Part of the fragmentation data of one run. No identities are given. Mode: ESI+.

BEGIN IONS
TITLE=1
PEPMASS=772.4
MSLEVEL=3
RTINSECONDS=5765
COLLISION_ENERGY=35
337.4 10
351.5 3
358.5 5
491.6 15
497.2 19
613.6 73
630.5 2
631.4 100
632.0 3
654.6 10
672.7 9
715.6 2
754.6 64
END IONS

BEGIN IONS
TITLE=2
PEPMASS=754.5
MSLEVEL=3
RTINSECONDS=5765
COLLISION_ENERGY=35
535.0 18
613.5 100
664.7 14
736.4 18
END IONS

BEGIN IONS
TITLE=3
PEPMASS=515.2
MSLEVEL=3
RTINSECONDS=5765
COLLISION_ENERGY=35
172.6 83
184.1 16
239.5 12
318.3 39
349.7 26
393.0 16
399.9 12
469.3 100
487.4 61
497.2 31
END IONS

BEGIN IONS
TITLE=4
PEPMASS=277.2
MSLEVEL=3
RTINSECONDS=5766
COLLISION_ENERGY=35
231.0 100
259.2 12
END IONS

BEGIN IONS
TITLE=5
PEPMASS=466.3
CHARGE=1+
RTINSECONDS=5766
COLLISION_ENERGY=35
172.9 2
423.3 31
448.3 100
END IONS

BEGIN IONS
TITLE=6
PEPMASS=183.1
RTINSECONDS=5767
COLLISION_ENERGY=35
129.0 11
146.9 46
164.9 100
END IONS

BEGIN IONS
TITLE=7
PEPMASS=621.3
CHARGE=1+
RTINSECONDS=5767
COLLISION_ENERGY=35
191.0 8
283.2 8
287.4 6
317.4 6
361.4 69
439.2 12
449.3 25
534.9 14
542.2 22
575.3 11
600.7 20
602.8 71
603.5 100
END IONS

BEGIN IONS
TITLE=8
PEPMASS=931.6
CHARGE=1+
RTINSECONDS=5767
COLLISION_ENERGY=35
283.2 13
467.4 100
638.1 17
787.9 21
835.4 28
END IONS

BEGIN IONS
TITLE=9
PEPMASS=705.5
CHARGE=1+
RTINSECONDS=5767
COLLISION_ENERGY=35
243.0 7
309.1 5
351.2 13
353.3 88
359.4 9
375.5 9
392.5 7
409.3 100
427.6 6
523.1 5
547.3 7
598.7 5
604.3 6
605.4 8
648.4 6
660.1 8
686.8 5
687.7 33
END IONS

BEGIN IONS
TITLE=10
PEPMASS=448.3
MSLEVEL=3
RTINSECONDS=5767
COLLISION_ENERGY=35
127.0 6
135.0 8
139.1 12
153.0 25
155.1 51
180.6 50
194.9 39
251.1 100
264.9 30
292.1 39
293.4 85
294.3 61
349.4 16
405.0 30
END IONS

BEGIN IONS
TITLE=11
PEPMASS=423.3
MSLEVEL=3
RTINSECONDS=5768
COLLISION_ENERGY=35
136.9 3
140.9 4
155.0 4
173.0 100
197.0 3
207.1 5
244.9 6
283.2 11
289.6 12
297.3 9
307.4 29
311.3 10
325.3 30
339.3 16
353.2 7
END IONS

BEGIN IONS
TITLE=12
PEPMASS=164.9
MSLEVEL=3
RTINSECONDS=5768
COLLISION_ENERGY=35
86.9 4
110.8 4
128.9 18
146.9 100
END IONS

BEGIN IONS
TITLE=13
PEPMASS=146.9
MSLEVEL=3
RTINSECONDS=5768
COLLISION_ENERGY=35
69.0 89
111.0 100
129.0 85
END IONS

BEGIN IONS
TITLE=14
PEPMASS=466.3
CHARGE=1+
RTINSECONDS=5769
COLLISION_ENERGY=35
173.0 2
423.3 32
448.2 100
END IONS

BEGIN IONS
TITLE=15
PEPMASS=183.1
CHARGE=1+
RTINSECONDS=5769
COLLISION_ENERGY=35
129.0 9
146.9 49
164.9 100
END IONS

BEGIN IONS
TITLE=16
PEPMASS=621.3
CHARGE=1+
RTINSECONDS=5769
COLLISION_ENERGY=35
242.6 48
287.3 29
327.4 48
339.2 26
361.4 25
439.7 34
464.4 24
465.4 36
479.2 64
485.4 30
489.6 42
522.5 37
551.5 35
579.8 37
584.3 39
585.3 55
602.7 100
603.5 88
END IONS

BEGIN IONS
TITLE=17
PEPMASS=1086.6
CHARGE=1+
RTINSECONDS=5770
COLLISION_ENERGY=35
371.1 36
453.8 55
500.8 31
506.2 32
653.7 15
775.7 28
911.5 43
964.4 100
END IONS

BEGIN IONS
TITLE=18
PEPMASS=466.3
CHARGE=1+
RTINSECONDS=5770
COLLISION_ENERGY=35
155.1 5
257.2 2
273.1 5
282.3 5
314.4 3
361.0 4
369.4 2
384.1 7
401.3 2
424.2 12
425.5 41
448.6 7
450.3 100
451.0 7
END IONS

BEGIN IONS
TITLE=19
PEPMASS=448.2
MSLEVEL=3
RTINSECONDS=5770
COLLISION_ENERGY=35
155.1 45
166.2 10
181.0 15
236.8 20
251.0 100
265.0 28
277.1 9
278.9 6
292.8 58
293.5 59
294.5 6
320.1 5
321.5 20
350.5 24
368.6 10
405.3 18
430.2 32
442.5 10
END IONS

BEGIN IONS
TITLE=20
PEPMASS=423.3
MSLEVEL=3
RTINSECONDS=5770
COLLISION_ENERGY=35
154.9 14
163.0 4
172.9 100
208.5 5
250.9 4
269.1 12
297.2 6
311.2 3
339.1 3
353.3 10
END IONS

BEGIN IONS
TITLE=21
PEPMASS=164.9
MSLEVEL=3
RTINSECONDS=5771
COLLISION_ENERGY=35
68.9 3
129.1 19
144.9 3
147.0 100
END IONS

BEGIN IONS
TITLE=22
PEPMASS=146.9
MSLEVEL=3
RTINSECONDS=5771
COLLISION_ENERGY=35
68.8 100
80.7 9
87.1 3
98.8 14
111.0 17
129.0 23
END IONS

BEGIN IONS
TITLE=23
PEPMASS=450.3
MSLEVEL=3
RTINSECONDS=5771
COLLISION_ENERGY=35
191.4 22
295.4 89
312.1 26
351.2 22
352.4 100
407.4 35
END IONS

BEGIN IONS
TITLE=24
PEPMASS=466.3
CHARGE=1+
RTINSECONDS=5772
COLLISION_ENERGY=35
173.0 2
311.3 2
423.2 29
448.2 100
END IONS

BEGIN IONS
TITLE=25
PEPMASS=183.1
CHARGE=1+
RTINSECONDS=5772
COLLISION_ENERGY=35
129.0 9
146.8 53
164.9 100
END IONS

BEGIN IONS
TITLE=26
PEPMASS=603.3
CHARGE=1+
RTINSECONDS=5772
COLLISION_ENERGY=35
185.2 4
225.4 6
269.3 74
273.4 13
287.4 34
299.1 12
317.0 26
323.1 4
335.1 6
343.2 7
361.4 100
368.6 5
419.5 5
429.0 5
441.3 11
453.1 6
521.1 4
585.2 42
END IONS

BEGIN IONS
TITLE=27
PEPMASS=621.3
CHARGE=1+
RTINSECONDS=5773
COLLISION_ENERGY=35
274.2 7
312.1 7
335.3 16
343.4 15
361.6 24
389.1 9
392.5 17
415.0 15
508.0 8
522.6 9
561.2 16
563.7 12
571.4 9
585.2 29
585.8 12
593.1 7
602.7 14
603.4 100
END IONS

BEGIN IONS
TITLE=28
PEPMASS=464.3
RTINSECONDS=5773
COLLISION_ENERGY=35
292.3 7
310.4 25
446.4 100
END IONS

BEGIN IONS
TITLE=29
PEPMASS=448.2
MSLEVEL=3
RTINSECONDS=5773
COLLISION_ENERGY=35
138.9 5
152.8 6
155.0 42
167.0 11
195.1 15
251.3 100
265.5 13
292.5 38
293.3 77
294.3 8
307.4 6
312.3 8
349.4 14
350.7 12
405.3 60
END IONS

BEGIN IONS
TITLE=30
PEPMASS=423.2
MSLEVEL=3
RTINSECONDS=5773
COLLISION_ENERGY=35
153.0 4
155.0 11
173.1 100
250.8 9
297.1 7
306.9 12
307.6 14
310.9 12
325.2 35
339.2 31
353.3 13
367.4 21
END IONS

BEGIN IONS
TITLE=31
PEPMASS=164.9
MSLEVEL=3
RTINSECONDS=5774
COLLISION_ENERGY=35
56.9 2
110.7 6
128.9 31
146.3 11
147.0 100
END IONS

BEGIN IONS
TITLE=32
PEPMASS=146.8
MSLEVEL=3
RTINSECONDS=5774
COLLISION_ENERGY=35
68.8 100
80.9 7
110.9 8
128.8 37
END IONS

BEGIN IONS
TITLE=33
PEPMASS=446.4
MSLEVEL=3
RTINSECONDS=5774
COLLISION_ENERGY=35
292.4 100
END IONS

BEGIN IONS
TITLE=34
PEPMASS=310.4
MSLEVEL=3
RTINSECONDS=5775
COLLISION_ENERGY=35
123.0 30
150.5 50
306.4 100
END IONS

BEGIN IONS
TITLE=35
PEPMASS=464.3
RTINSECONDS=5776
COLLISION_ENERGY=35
292.4 6
310.4 27
446.4 100
END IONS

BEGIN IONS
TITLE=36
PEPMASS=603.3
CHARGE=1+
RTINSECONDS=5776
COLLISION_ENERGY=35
176.9 11
187.4 6
201.0 15
261.0 10
266.9 8
269.2 100
287.4 68
317.2 26
335.3 6
343.5 9
359.1 6
361.4 95
391.2 10
517.4 10
519.4 6
584.8 26
585.5 61
586.6 6
END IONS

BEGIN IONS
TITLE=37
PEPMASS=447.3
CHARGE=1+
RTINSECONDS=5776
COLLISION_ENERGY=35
189.2 6
191.3 7
236.3 8
261.6 7
262.9 3
290.6 5
299.2 5
303.2 5
357.4 6
391.4 22
395.2 4
398.2 12
401.8 6
403.5 4
411.3 24
428.7 15
429.3 100
431.2 13
END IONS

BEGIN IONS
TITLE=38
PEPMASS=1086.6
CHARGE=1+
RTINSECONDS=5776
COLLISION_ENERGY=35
339.2 62
463.3 27
478.5 27
844.2 100
END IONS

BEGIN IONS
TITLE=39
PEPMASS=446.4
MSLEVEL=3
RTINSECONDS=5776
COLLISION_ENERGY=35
292.4 100
END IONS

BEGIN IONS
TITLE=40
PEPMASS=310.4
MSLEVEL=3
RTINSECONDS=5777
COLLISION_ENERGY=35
95.0 23
99.9 13
108.9 25
112.3 9
182.6 9
200.2 12
214.2 21
222.1 30
266.8 9
292.5 100
END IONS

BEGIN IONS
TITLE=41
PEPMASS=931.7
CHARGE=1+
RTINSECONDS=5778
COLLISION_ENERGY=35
448.3 27
466.4 100
537.3 5
564.6 27
615.6 25
685.2 16
711.5 9
913.5 27
END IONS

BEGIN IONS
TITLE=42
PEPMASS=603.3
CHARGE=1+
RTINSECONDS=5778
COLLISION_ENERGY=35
198.8 7
203.1 17
261.1 31
269.2 100
287.0 26
287.7 8
335.3 8
343.6 8
357.3 10
361.4 73
428.5 6
441.4 22
455.3 12
461.1 6
462.2 6
475.2 6
535.0 6
585.2 69
END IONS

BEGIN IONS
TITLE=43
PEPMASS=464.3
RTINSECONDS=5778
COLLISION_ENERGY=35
292.3 6
310.5 31
446.3 100
END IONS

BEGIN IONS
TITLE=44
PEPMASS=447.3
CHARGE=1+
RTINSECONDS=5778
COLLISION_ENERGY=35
231.1 6
254.8 5
274.5 5
275.1 7
285.2 5
303.3 14
321.2 6
336.7 7
365.3 5
368.1 5
373.1 5
376.6 5
383.4 7
388.6 15
390.1 5
415.4 6
429.1 100
431.3 11
END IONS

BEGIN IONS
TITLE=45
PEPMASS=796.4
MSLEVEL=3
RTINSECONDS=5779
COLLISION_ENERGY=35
252.2 43
262.9 100
END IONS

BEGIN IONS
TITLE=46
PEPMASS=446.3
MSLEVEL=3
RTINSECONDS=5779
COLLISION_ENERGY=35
292.3 100
END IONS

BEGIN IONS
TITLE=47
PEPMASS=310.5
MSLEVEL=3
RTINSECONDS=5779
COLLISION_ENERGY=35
96.7 23
110.0 52
111.8 12
124.0 55
193.3 58
196.3 19
228.3 41
240.3 15
266.4 59
292.3 100
END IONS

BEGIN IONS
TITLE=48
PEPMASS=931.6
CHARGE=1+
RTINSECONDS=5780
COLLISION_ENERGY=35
466.2 100
728.3 10
913.1 30
914.1 5
END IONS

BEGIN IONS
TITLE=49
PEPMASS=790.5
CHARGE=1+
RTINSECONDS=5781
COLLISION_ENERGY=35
492.7 16
517.9 6
532.7 7
613.7 15
614.7 28
631.4 12
632.2 31
633.2 29
654.6 14
655.6 29
672.3 10
673.4 37
737.5 9
754.4 50
755.4 86
772.5 78
773.4 100
774.6 6
END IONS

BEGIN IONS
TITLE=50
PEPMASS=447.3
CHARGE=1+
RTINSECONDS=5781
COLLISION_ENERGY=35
180.0 8
208.2 12
230.0 4
265.2 4
293.2 4
335.3 4
348.4 6
350.8 8
355.4 8
378.8 3
389.1 6
411.3 4
413.7 19
427.7 3
429.0 100
431.2 18
END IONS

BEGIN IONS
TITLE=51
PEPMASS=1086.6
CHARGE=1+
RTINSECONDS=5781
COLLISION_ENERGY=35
694.3 100
710.7 31
963.0 12
1011.1 16
1069.4 27
END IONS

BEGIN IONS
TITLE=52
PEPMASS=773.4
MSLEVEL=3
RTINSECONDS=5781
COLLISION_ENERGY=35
393.4 29
492.3 9
532.4 11
608.8 13
614.5 15
632.3 100
737.4 5
739.6 6
755.5 40
END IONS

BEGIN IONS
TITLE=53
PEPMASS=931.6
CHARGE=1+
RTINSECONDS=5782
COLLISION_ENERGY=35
447.8 18
466.5 100
728.2 24
843.4 35
882.3 85
913.5 16
END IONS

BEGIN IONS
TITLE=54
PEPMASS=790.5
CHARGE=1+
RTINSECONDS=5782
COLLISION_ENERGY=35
279.4 5
531.8 4
575.5 10
613.4 5
614.4 6
632.0 40
633.4 18
649.6 9
654.5 10
655.5 42
672.4 5
673.4 17
736.9 7
737.5 6
745.7 5
755.5 100
772.4 34
773.5 48
END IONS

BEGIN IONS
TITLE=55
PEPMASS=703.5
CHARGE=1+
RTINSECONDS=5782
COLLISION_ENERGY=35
237.0 21
275.1 15
317.2 28
321.4 16
349.2 18
351.4 81
353.3 73
373.3 20
393.3 17
407.6 30
409.3 97
575.5 34
591.5 15
603.5 55
668.3 19
684.4 14
685.4 100
686.3 25
END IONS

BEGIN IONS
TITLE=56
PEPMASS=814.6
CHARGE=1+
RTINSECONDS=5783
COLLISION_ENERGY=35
326.1 2
356.1 7
455.3 5
533.9 12
549.4 13
561.6 8
606.4 6
671.8 5
746.5 10
772.0 5
779.4 21
796.6 55
797.5 100
798.1 5
END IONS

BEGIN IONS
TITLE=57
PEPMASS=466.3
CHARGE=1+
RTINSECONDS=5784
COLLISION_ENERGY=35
252.0 2
366.4 2
423.3 6
424.3 32
448.8 52
449.4 100
END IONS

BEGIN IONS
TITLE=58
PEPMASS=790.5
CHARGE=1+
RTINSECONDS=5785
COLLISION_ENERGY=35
491.4 3
531.7 4
595.1 2
613.5 11
614.5 11
631.5 14
632.3 25
649.3 3
654.4 51
672.4 27
736.4 12
754.5 76
772.4 100
END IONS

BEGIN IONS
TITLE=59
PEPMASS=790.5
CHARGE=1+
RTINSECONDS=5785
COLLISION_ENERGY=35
492.5 7
531.3 4
532.4 10
613.7 4
614.6 27
615.6 13
631.9 19
632.6 11
633.5 22
650.3 6
654.4 23
655.6 44
672.7 13
673.4 33
754.4 35
755.4 100
772.5 70
773.4 83
END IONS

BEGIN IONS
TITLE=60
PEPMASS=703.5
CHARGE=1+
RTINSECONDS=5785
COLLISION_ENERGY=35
317.1 14
321.3 6
335.1 11
353.3 100
369.3 7
373.4 16
409.4 46
410.5 5
451.4 11
516.3 9
521.1 13
572.5 11
603.6 28
604.4 8
617.5 5
633.6 5
685.3 34
686.2 18
END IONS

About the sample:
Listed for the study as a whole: food metagenome, blank sample
Acquired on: LTQ-FT (Thermo Fisher Scientific)
Sample: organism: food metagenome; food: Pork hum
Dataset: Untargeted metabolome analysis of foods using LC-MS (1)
